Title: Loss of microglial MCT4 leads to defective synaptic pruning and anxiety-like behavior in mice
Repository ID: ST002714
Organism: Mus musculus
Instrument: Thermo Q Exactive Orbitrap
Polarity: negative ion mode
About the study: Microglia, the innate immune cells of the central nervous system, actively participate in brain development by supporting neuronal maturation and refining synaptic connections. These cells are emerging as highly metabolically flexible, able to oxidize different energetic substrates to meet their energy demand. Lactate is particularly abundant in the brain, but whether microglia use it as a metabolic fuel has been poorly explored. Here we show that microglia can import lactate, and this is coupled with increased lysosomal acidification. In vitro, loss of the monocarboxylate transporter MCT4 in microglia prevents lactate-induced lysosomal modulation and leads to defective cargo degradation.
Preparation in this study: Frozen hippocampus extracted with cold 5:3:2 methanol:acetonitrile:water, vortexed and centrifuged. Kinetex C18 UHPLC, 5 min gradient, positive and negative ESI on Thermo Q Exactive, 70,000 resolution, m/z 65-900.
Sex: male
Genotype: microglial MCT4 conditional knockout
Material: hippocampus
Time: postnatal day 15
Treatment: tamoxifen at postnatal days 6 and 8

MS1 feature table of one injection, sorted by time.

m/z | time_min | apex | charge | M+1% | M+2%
250.084 | 3.55 | 9.5e3 | - | - | -
227.092 | 3.56 | 7.6e3 | - | - | -
369.257 | 3.56 | 6.9e3 | - | - | -
161.912 | 3.56 | 6.5e3 | - | - | -
97.328 | 3.56 | 6.4e3 | - | - | -
116.933 | 3.57 | 2.2e4 | - | - | -
240.076 | 3.58 | 8.3e3 | - | - | -
140.024 | 3.60 | 2.8e4 | - | - | -
129.032 | 3.60 | 2.1e4 | - | - | -
214.109 | 3.60 | 9.4e3 | - | - | -
344.173 | 3.60 | 5.2e3 | - | - | -
409.311 | 3.61 | 2.0e4 | - | - | -
276.029 | 3.61 | 1.5e4 | - | - | -
279.029 | 3.61 | 1.2e4 | - | - | -
121.028 | 3.62 | 5.1e4 | - | - | -
118.917 | 3.62 | 2.6e4 | - | - | -
419.151 | 3.62 | 2.0e4 | - | - | -
164.082 | 3.62 | 8.0e3 | - | - | -
102.955 | 3.62 | 7.8e3 | - | - | -
521.390 | 3.62 | 7.2e3 | - | - | -
446.242 | 3.62 | 7.0e3 | - | - | -
451.324 | 3.62 | 6.7e3 | - | - | -
248.581 | 3.62 | 4.9e3 | - | - | -
163.061 | 3.62 | 8.4e4 | - | - | -
136.050 | 3.62 | 7.6e4 | - | - | -
148.050 | 3.62 | 6.5e4 | - | - | -
105.044 | 3.62 | 6.4e4 | - | - | -
213.089 | 3.62 | 5.2e4 | - | - | -
150.066 | 3.62 | 4.4e4 | - | - | -
160.062 | 3.62 | 4.2e4 | - | - | -
96.055 | 3.62 | 3.7e4 | - | - | -
200.093 | 3.62 | 3.6e4 | - | - | -
174.077 | 3.62 | 3.6e4 | - | - | -
106.043 | 3.62 | 3.4e4 | - | - | -
94.039 | 3.62 | 2.7e4 | - | - | -
148.061 | 3.62 | 2.6e4 | - | - | -
162.077 | 3.62 | 2.4e4 | - | - | -
162.066 | 3.62 | 2.3e4 | - | - | -
108.038 | 3.62 | 2.3e4 | - | - | -
165.077 | 3.62 | 2.3e4 | - | - | -
116.923 | 3.62 | 2.1e4 | - | - | -
176.057 | 3.62 | 1.6e4 | - | - | -
226.084 | 3.62 | 1.4e4 | - | - | -
140.045 | 3.62 | 1.2e4 | - | - | -
112.986 | 3.62 | 1.1e4 | - | - | -
215.104 | 3.62 | 1.0e4 | - | - | -
241.084 | 3.62 | 9.6e3 | - | - | -
228.100 | 3.62 | 8.2e3 | - | - | -
249.089 | 3.62 | 7.2e3 | - | - | -
192.077 | 3.62 | 6.9e3 | - | - | -
293.127 | 3.62 | 6.3e3 | - | - | -
95.023 | 3.63 | 6.9e4 | - | - | -
146.035 | 3.63 | 5.6e4 | - | - | -
82.039 | 3.63 | 5.3e4 | - | - | -
196.062 | 3.63 | 3.9e4 | - | - | -
156.055 | 3.63 | 2.7e4 | - | - | -
79.029 | 3.63 | 2.7e4 | - | - | -
144.030 | 3.63 | 2.3e4 | - | - | -
175.025 | 3.63 | 2.1e4 | - | - | -
160.025 | 3.63 | 2.0e4 | - | - | -
165.040 | 3.63 | 2.0e4 | - | - | -
185.046 | 3.63 | 2.0e4 | - | - | -
185.057 | 3.63 | 1.7e4 | - | - | -
177.041 | 3.63 | 1.7e4 | - | - | -
109.998 | 3.63 | 1.4e4 | - | - | -
266.116 | 3.63 | 1.4e4 | - | - | -
117.027 | 3.63 | 1.1e4 | - | - | -
211.036 | 3.63 | 9.7e3 | - | - | -
235.073 | 3.63 | 9.5e3 | - | - | -
156.019 | 3.63 | 9.4e3 | - | - | -
236.069 | 3.63 | 9.0e3 | - | - | -
117.044 | 3.63 | 9.0e3 | - | - | -
105.019 | 3.63 | 8.8e3 | - | - | -
230.104 | 3.63 | 7.1e3 | - | - | -
241.217 | 3.63 | 6.1e3 | - | - | -
251.105 | 3.65 | 1.2e4 | - | - | -
115.029 | 3.65 | 1.1e4 | - | - | -
174.030 | 3.65 | 1.0e4 | - | - | -
222.078 | 3.65 | 9.9e3 | - | - | -
224.068 | 3.65 | 8.8e3 | - | - | -
239.068 | 3.65 | 8.5e3 | - | - | -
174.066 | 3.65 | 8.4e3 | - | - | -
170.071 | 3.65 | 8.2e3 | - | - | -
253.120 | 3.65 | 7.8e3 | - | - | -
176.045 | 3.65 | 7.7e3 | - | - | -
226.109 | 3.65 | 7.5e3 | - | - | -
143.035 | 3.67 | 8.7e4 | - | - | -
100.998 | 3.67 | 7.6e4 | - | - | -
97.003 | 3.67 | 6.9e4 | - | - | -
119.035 | 3.67 | 5.6e4 | - | - | -
179.056 | 3.67 | 1.2e4 | - | - | -
105.008 | 3.67 | 9.7e3 | - | - | -
139.025 | 3.67 | 9.4e3 | - | - | -
204.052 | 3.67 | 9.3e3 | - | - | -
100.014 | 3.67 | 9.1e3 | - | - | -
278.115 | 3.67 | 9.0e3 | - | - | -
224.057 | 3.67 | 9.0e3 | - | - | -
226.073 | 3.67 | 8.4e3 | - | - | -
122.011 | 3.67 | 8.1e3 | - | - | -
241.120 | 3.67 | 7.5e3 | - | - | -
127.013 | 3.67 | 6.5e3 | - | - | -
139.050 | 3.67 | 5.7e3 | - | - | -
341.173 | 3.67 | 9.3e4 | 1 | 17 | 42
69.008 | 3.67 | 9.1e4 | - | - | -
132.019 | 3.67 | 8.0e4 | - | - | -
94.003 | 3.67 | 6.9e4 | - | - | -
89.013 | 3.67 | 6.1e4 | - | - | -
102.008 | 3.67 | 6.0e4 | - | - | -
80.000 | 3.67 | 5.8e4 | - | - | -
144.055 | 3.67 | 5.3e4 | - | - | -
184.062 | 3.67 | 5.3e4 | - | - | -
103.016 | 3.67 | 4.9e4 | - | - | -
107.011 | 3.67 | 4.9e4 | - | - | -
65.997 | 3.67 | 4.8e4 | - | - | -
146.046 | 3.67 | 4.5e4 | - | - | -
146.071 | 3.67 | 3.8e4 | - | - | -
138.029 | 3.67 | 3.3e4 | - | - | -
109.003 | 3.67 | 3.2e4 | - | - | -
111.018 | 3.67 | 3.0e4 | - | - | -
121.014 | 3.67 | 3.0e4 | - | - | -
121.998 | 3.67 | 3.0e4 | - | - | -
199.073 | 3.67 | 3.0e4 | - | - | -
123.018 | 3.67 | 3.0e4 | - | - | -
96.008 | 3.67 | 2.8e4 | - | - | -
210.078 | 3.67 | 2.5e4 | - | - | -
133.039 | 3.67 | 2.5e4 | - | - | -
121.039 | 3.67 | 2.5e4 | - | - | -
202.072 | 3.67 | 2.4e4 | - | - | -
135.019 | 3.67 | 2.2e4 | - | - | -
121.003 | 3.67 | 2.1e4 | - | - | -
132.030 | 3.67 | 2.0e4 | - | - | -
84.007 | 3.67 | 2.0e4 | - | - | -
214.073 | 3.67 | 1.9e4 | - | - | -
79.016 | 3.67 | 1.9e4 | - | - | -
209.057 | 3.67 | 1.7e4 | - | - | -
160.014 | 3.67 | 1.6e4 | - | - | -
161.009 | 3.67 | 1.6e4 | - | - | -
114.008 | 3.67 | 1.6e4 | - | - | -
119.047 | 3.67 | 1.4e4 | - | - | -
204.088 | 3.67 | 1.4e4 | - | - | -
105.032 | 3.67 | 1.3e4 | - | - | -
96.019 | 3.67 | 1.2e4 | - | - | -
215.068 | 3.67 | 1.1e4 | - | - | -
126.029 | 3.67 | 9.9e3 | - | - | -
216.051 | 3.67 | 8.0e3 | - | - | -
193.072 | 3.67 | 7.8e3 | - | - | -
109.014 | 3.67 | 7.5e3 | - | - | -
145.027 | 3.68 | 1.1e4 | - | - | -
154.040 | 3.68 | 9.9e3 | - | - | -
77.013 | 3.68 | 8.4e3 | - | - | -
214.036 | 3.68 | 7.5e3 | - | - | -
425.185 | 3.69 | 1.4e4 | - | - | -
123.066 | 3.69 | 7.1e3 | - | - | -
366.221 | 3.72 | 2.1e4 | - | - | -
305.197 | 3.73 | 6.0e4 | 1 | 17 | -
137.939 | 3.73 | 4.7e4 | - | - | -
467.286 | 3.73 | 3.7e4 | - | - | -
703.597 | 3.73 | 1.2e4 | - | - | -
618.483 | 3.73 | 9.3e3 | - | - | -
421.148 | 3.73 | 7.5e3 | - | - | -
207.105 | 3.74 | 9.1e4 | - | - | -
143.070 | 3.74 | 6.0e4 | - | - | -
201.076 | 3.74 | 5.7e4 | - | - | -
245.103 | 3.74 | 5.5e4 | - | - | -
687.578 | 3.74 | 5.3e4 | 1 | 58 | 16
241.011 | 3.74 | 4.5e4 | - | - | -
834.507 | 3.74 | 3.9e4 | 1 | 62 | -
200.985 | 3.74 | 3.8e4 | - | - | -
187.061 | 3.74 | 3.1e4 | - | - | -
453.270 | 3.74 | 2.9e4 | - | - | -
248.079 | 3.74 | 2.7e4 | - | - | -
243.087 | 3.74 | 2.5e4 | - | - | -
97.064 | 3.74 | 2.5e4 | - | - | -
227.092 | 3.74 | 2.0e4 | - | - | -
217.853 | 3.74 | 2.0e4 | - | - | -
160.867 | 3.74 | 2.0e4 | - | - | -
579.356 | 3.74 | 1.9e4 | - | - | -
365.164 | 3.74 | 1.9e4 | - | - | -
255.087 | 3.74 | 1.7e4 | - | - | -
766.509 | 3.74 | 1.7e4 | - | - | -
112.014 | 3.74 | 1.7e4 | - | - | -
700.528 | 3.74 | 1.6e4 | - | - | -
882.527 | 3.74 | 1.5e4 | 1 | 65 | -
111.007 | 3.74 | 1.5e4 | - | - | -
331.140 | 3.74 | 1.4e4 | - | - | -
742.539 | 3.74 | 1.3e4 | - | - | -
199.061 | 3.74 | 1.2e4 | - | - | -
407.265 | 3.74 | 1.1e4 | - | - | -
301.093 | 3.74 | 1.0e4 | - | - | -
279.232 | 3.74 | 9.2e3 | - | - | -
241.217 | 3.74 | 7.3e3 | - | - | -
231.087 | 3.75 | 9.1e4 | - | - | -
94.924 | 3.75 | 8.9e4 | - | - | -
285.083 | 3.75 | 8.7e4 | - | - | -
790.560 | 3.75 | 5.4e4 | 1 | 45 | -
277.051 | 3.75 | 5.1e4 | - | - | -
568.361 | 3.75 | 4.6e4 | 1 | 25 | -
776.544 | 3.75 | 4.5e4 | 1 | 48 | -
540.330 | 3.75 | 4.2e4 | - | - | -
153.867 | 3.75 | 3.9e4 | - | - | -
804.574 | 3.75 | 3.8e4 | - | - | -
818.590 | 3.75 | 3.7e4 | 1 | 54 | -
257.103 | 3.75 | 3.3e4 | - | - | -
273.134 | 3.75 | 3.1e4 | - | - | -
229.107 | 3.75 | 3.0e4 | - | - | -
273.098 | 3.75 | 3.0e4 | - | - | -
830.591 | 3.75 | 2.9e4 | - | - | -
173.056 | 3.75 | 2.9e4 | - | - | -
161.912 | 3.75 | 2.8e4 | - | - | -
816.575 | 3.75 | 2.7e4 | 1 | 59 | -
844.606 | 3.75 | 2.5e4 | 1 | 53 | -
174.886 | 3.75 | 2.4e4 | - | - | -
802.560 | 3.75 | 2.4e4 | - | - | -
231.123 | 3.75 | 2.4e4 | - | - | -
271.119 | 3.75 | 2.3e4 | - | - | -
213.076 | 3.75 | 2.2e4 | - | - | -
287.113 | 3.75 | 2.2e4 | - | - | -
241.108 | 3.75 | 2.2e4 | - | - | -
99.044 | 3.75 | 2.2e4 | - | - | -
169.833 | 3.75 | 2.0e4 | - | - | -
301.129 | 3.75 | 1.9e4 | - | - | -
289.129 | 3.75 | 1.9e4 | - | - | -
315.145 | 3.75 | 1.9e4 | - | - | -
747.566 | 3.75 | 1.8e4 | - | - | -
285.134 | 3.75 | 1.8e4 | - | - | -
229.071 | 3.75 | 1.7e4 | - | - | -
125.059 | 3.75 | 1.6e4 | - | - | -
329.160 | 3.75 | 1.6e4 | - | - | -
345.155 | 3.75 | 1.5e4 | - | - | -
411.169 | 3.75 | 1.5e4 | - | - | -
766.544 | 3.75 | 1.4e4 | - | - | -
239.092 | 3.75 | 1.4e4 | - | - | -
558.333 | 3.75 | 1.4e4 | - | - | -
259.082 | 3.75 | 1.4e4 | - | - | -
359.171 | 3.75 | 1.3e4 | - | - | -
139.075 | 3.75 | 1.2e4 | - | - | -
96.921 | 3.75 | 1.2e4 | - | - | -
255.123 | 3.75 | 1.2e4 | - | - | -
317.124 | 3.75 | 1.1e4 | - | - | -
269.103 | 3.75 | 1.1e4 | - | - | -
285.097 | 3.75 | 1.1e4 | - | - | -
219.087 | 3.75 | 1.1e4 | - | - | -
155.070 | 3.75 | 1.1e4 | - | - | -
299.113 | 3.75 | 1.1e4 | - | - | -
151.039 | 3.75 | 1.1e4 | - | - | -
276.053 | 3.75 | 1.1e4 | - | - | -
429.213 | 3.75 | 1.0e4 | - | - | -
261.098 | 3.75 | 9.8e3 | - | - | -
271.082 | 3.75 | 9.6e3 | - | - | -
303.108 | 3.75 | 9.5e3 | - | - | -
303.144 | 3.75 | 9.5e3 | - | - | -
283.118 | 3.75 | 9.5e3 | - | - | -
222.120 | 3.75 | 8.5e3 | - | - | -
233.102 | 3.75 | 7.3e3 | - | - | -
102.955 | 3.75 | 9.3e4 | - | - | -
130.956 | 3.75 | 5.4e4 | - | - | -
259.118 | 3.75 | 5.2e4 | - | - | -
232.924 | 3.75 | 5.1e4 | - | - | -
103.039 | 3.75 | 4.3e4 | - | - | -
137.034 | 3.75 | 4.1e4 | - | - | -
162.841 | 3.75 | 3.3e4 | - | - | -
242.985 | 3.75 | 3.3e4 | - | - | -
164.838 | 3.75 | 3.0e4 | - | - | -
761.581 | 3.75 | 2.8e4 | - | - | -
580.361 | 3.75 | 2.7e4 | - | - | -
566.346 | 3.75 | 2.1e4 | - | - | -
536.381 | 3.75 | 1.4e4 | - | - | -
223.118 | 3.75 | 1.1e4 | - | - | -
219.175 | 3.75 | 8.6e3 | - | - | -
220.959 | 3.76 | 8.6e4 | - | - | -
192.958 | 3.76 | 8.0e4 | - | - | -
168.988 | 3.76 | 7.2e4 | - | - | -
71.012 | 3.76 | 6.5e4 | - | - | -
99.924 | 3.76 | 6.3e4 | - | - | -
87.007 | 3.76 | 5.9e4 | - | - | -
167.833 | 3.76 | 5.8e4 | - | - | -
142.974 | 3.76 | 5.3e4 | - | - | -
130.943 | 3.76 | 5.3e4 | - | - | -
105.959 | 3.76 | 4.8e4 | - | - | -
199.097 | 3.76 | 3.0e4 | - | - | -
160.976 | 3.76 | 2.7e4 | - | - | -
257.139 | 3.76 | 2.2e4 | - | - | -
131.070 | 3.76 | 1.8e4 | - | - | -
100.002 | 3.76 | 1.7e4 | - | - | -
75.007 | 3.77 | 8.4e4 | - | - | -
554.346 | 3.77 | 7.4e4 | 1 | 31 | -
171.102 | 3.77 | 6.7e4 | - | - | -
214.832 | 3.77 | 6.4e4 | - | - | -
174.991 | 3.77 | 5.8e4 | - | - | -
229.144 | 3.77 | 5.4e4 | - | - | -
147.945 | 3.77 | 4.1e4 | - | - | -
212.979 | 3.77 | 3.6e4 | - | - | -
157.086 | 3.77 | 3.6e4 | - | - | -
241.144 | 3.77 | 3.3e4 | - | - | -
146.907 | 3.77 | 3.3e4 | - | - | -
271.940 | 3.77 | 3.1e4 | - | - | -
243.123 | 3.77 | 2.9e4 | - | - | -
315.181 | 3.77 | 2.2e4 | - | - | -
89.939 | 3.77 | 1.7e4 | - | - | -
83.049 | 3.77 | 1.5e4 | - | - | -
181.939 | 3.78 | 9.7e4 | - | - | -
129.018 | 3.78 | 9.1e4 | - | - | -
160.933 | 3.78 | 8.4e4 | - | - | -
442.808 | 3.78 | 8.3e4 | - | - | -
182.936 | 3.78 | 8.2e4 | - | - | -
582.377 | 3.78 | 8.2e4 | 1 | 35 | -
420.806 | 3.78 | 7.4e4 | - | - | -
462.815 | 3.78 | 7.2e4 | - | - | -
460.819 | 3.78 | 7.2e4 | - | - | -
265.148 | 3.78 | 7.1e4 | - | - | -
522.782 | 3.78 | 6.8e4 | - | - | -
323.875 | 3.78 | 6.3e4 | - | - | -
383.876 | 3.78 | 5.8e4 | - | - | -
520.786 | 3.78 | 5.7e4 | - | - | -
226.943 | 3.78 | 5.6e4 | - | - | -
212.834 | 3.78 | 4.8e4 | - | - | -
356.857 | 3.78 | 4.7e4 | - | - | -
381.880 | 3.78 | 4.1e4 | - | - | -
283.191 | 3.78 | 4.0e4 | - | - | -
213.149 | 3.78 | 4.0e4 | - | - | -
281.865 | 3.78 | 3.8e4 | - | - | -
204.928 | 3.78 | 3.7e4 | - | - | -
224.947 | 3.78 | 3.6e4 | - | - | -
243.902 | 3.78 | 3.6e4 | - | - | -
85.028 | 3.78 | 3.4e4 | - | - | -
142.981 | 3.78 | 3.2e4 | - | - | -
456.783 | 3.78 | 2.9e4 | - | - | -
138.969 | 3.78 | 2.7e4 | - | - | -
301.873 | 3.78 | 2.7e4 | - | - | -
297.152 | 3.78 | 2.7e4 | - | - | -
368.878 | 3.78 | 2.6e4 | - | - | -
72.991 | 3.78 | 2.5e4 | - | - | -
161.044 | 3.78 | 2.5e4 | - | - | -
303.903 | 3.78 | 2.3e4 | - | - | -
88.039 | 3.78 | 1.6e4 | - | - | -
169.086 | 3.78 | 1.4e4 | - | - | -
175.952 | 3.78 | 1.3e4 | - | - | -
294.895 | 3.78 | 9.3e4 | - | - | -
99.970 | 3.78 | 8.5e4 | - | - | -
196.884 | 3.78 | 8.3e4 | - | - | -
156.942 | 3.78 | 7.7e4 | - | - | -
298.933 | 3.78 | 5.6e4 | - | - | -
311.168 | 3.78 | 5.0e4 | - | - | -
177.948 | 3.78 | 4.1e4 | - | - | -
458.824 | 3.78 | 4.1e4 | - | - | -
78.964 | 3.78 | 3.8e4 | - | - | -
161.888 | 3.78 | 3.7e4 | - | - | -
136.885 | 3.78 | 2.9e4 | - | - | -
299.878 | 3.78 | 2.7e4 | - | - | -
303.083 | 3.78 | 2.5e4 | - | - | -
274.888 | 3.78 | 2.4e4 | - | - | -
296.891 | 3.78 | 2.4e4 | - | - | -
554.766 | 3.78 | 2.3e4 | - | - | -
354.061 | 3.78 | 2.1e4 | - | - | -
259.917 | 3.78 | 1.9e4 | - | - | -
171.909 | 3.78 | 1.6e4 | - | - | -
302.051 | 3.78 | 1.6e4 | - | - | -
285.913 | 3.78 | 1.5e4 | - | - | -
113.023 | 3.78 | 1.4e4 | - | - | -
138.889 | 3.79 | 8.5e4 | - | - | -
320.062 | 3.79 | 6.2e4 | - | - | -
237.915 | 3.79 | 6.0e4 | - | - | -
296.937 | 3.79 | 5.7e4 | - | - | -
234.920 | 3.79 | 5.2e4 | - | - | -
171.138 | 3.79 | 5.1e4 | - | - | -
516.793 | 3.79 | 5.1e4 | 1 | 27 | 78
164.888 | 3.79 | 4.8e4 | - | - | -
212.925 | 3.79 | 4.4e4 | - | - | -
301.907 | 3.79 | 4.4e4 | - | - | -
150.888 | 3.79 | 4.0e4 | - | - | -
144.976 | 3.79 | 3.9e4 | - | - | -
256.922 | 3.79 | 3.9e4 | - | - | -
317.888 | 3.79 | 3.5e4 | - | - | -
100.967 | 3.79 | 3.3e4 | - | - | -
162.887 | 3.79 | 3.0e4 | - | - | -
296.882 | 3.79 | 2.9e4 | - | - | -
319.917 | 3.79 | 2.9e4 | - | - | -
390.828 | 3.79 | 2.8e4 | - | - | -
472.797 | 3.79 | 2.7e4 | - | - | -
202.902 | 3.79 | 2.4e4 | - | - | -
166.890 | 3.79 | 2.3e4 | - | - | -
293.898 | 3.79 | 2.3e4 | - | - | -
494.791 | 3.79 | 2.0e4 | - | - | -
130.086 | 3.79 | 2.0e4 | - | - | -
282.919 | 3.79 | 1.8e4 | - | - | -
163.888 | 3.79 | 1.8e4 | - | - | -
143.914 | 3.79 | 1.7e4 | - | - | -
186.899 | 3.79 | 1.6e4 | - | - | -
470.801 | 3.79 | 1.5e4 | - | - | -
452.278 | 3.79 | 6.4e4 | 1 | 26 | -
514.797 | 3.79 | 3.8e4 | 1 | 43 | -
222.125 | 3.79 | 3.4e4 | - | - | -
202.945 | 3.79 | 3.2e4 | - | - | -
142.978 | 3.79 | 2.8e4 | - | - | -
344.921 | 3.79 | 2.8e4 | - | - | -
317.922 | 3.79 | 2.8e4 | - | - | -
314.893 | 3.79 | 2.3e4 | - | - | -
136.990 | 3.79 | 2.1e4 | - | - | -
291.902 | 3.79 | 2.0e4 | - | - | -
294.941 | 3.79 | 1.9e4 | - | - | -
